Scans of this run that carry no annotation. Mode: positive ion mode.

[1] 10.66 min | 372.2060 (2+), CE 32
W [0-5%]: 93.2936	187.1146	257.1500	318.2161	354.1620	374.1706	391.2964 | M [5-25%]: 159.1182	201.1282	281.1925	317.2108	335.2245	390.1649	392.1843	409.1894 | S [25-60%]: 299.1999	355.1875 | Vs [60-100%]: 391.1794

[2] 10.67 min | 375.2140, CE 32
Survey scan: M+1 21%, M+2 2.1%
W [0-5%]: 357.2036 | Vs [60-100%]: 375.2144

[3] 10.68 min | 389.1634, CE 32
W [0-5%]: 167.0380	184.0021	185.0101	329.0902	357.1876 | M [5-25%]: 353.1417	375.2019 | Vs [60-100%]: 371.1496

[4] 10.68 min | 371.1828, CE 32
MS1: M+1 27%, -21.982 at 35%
M [5-25%]: 56.9651	165.0236	183.0350	225.7537	259.0675	309.1237	327.1348 | S [25-60%]: 185.0497 | Vs [60-100%]: 353.1554

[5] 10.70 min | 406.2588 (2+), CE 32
W [0-5%]: 99.0802	162.1282	194.1177	246.1496	291.0673	306.1639	309.0795	319.2261	370.1272	388.2492 | M [5-25%]: 70.0653	208.1335	290.0627	308.0743	360.2538	388.1401	389.1399 | Vs [60-100%]: 406.2587

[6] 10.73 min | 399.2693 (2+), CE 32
M [5-25%]: 300.1967	318.2078	365.2420	372.2553	445.3082	464.3181 | S [25-60%]: 84.0808	99.0805	301.2145	317.2151	349.2506	358.2537	363.2287	381.2616	390.2643 | Vs [60-100%]: 81.0700	299.2004	463.3175

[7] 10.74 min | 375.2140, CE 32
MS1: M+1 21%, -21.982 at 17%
W [0-5%]: 357.2019 | Vs [60-100%]: 375.2139

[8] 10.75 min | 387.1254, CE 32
W [0-5%]: 55.9349	72.9371	178.9800	202.9793	213.0372	327.0688	331.0981	351.1067 | M [5-25%]: 369.1150	373.1762 | Vs [60-100%]: 355.1877

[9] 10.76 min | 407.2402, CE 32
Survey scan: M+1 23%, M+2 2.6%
W [0-5%]: 389.1331	389.2302 | Vs [60-100%]: 407.2404

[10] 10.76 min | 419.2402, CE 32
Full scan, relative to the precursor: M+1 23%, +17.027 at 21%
W [0-5%]: 81.9390	84.0809	302.7884	344.1052	383.1848	387.1394	388.1481	405.1557 | M [5-25%]: 401.2355 | Vs [60-100%]: 419.2421

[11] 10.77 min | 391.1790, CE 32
W [0-5%]: 56.9650	81.0700	167.0376	247.0636	275.1570	303.0911	329.1390	377.1945 | M [5-25%]: 149.0227	249.0793	267.0902	311.1191	315.1270	333.1401	355.1606 | S [25-60%]: 275.0960 | Vs [60-100%]: 293.1065	373.1692

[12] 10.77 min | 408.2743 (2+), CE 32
M [5-25%]: 102.0531	248.1636	349.2478	390.1377 | Vs [60-100%]: 362.2696	390.2384

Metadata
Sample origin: Homo sapiens
MS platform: Thermo Q Exactive HF-X Orbitrap
Material: seminal plasma
Clinical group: normal semen quality
Birth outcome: Live birth
Sample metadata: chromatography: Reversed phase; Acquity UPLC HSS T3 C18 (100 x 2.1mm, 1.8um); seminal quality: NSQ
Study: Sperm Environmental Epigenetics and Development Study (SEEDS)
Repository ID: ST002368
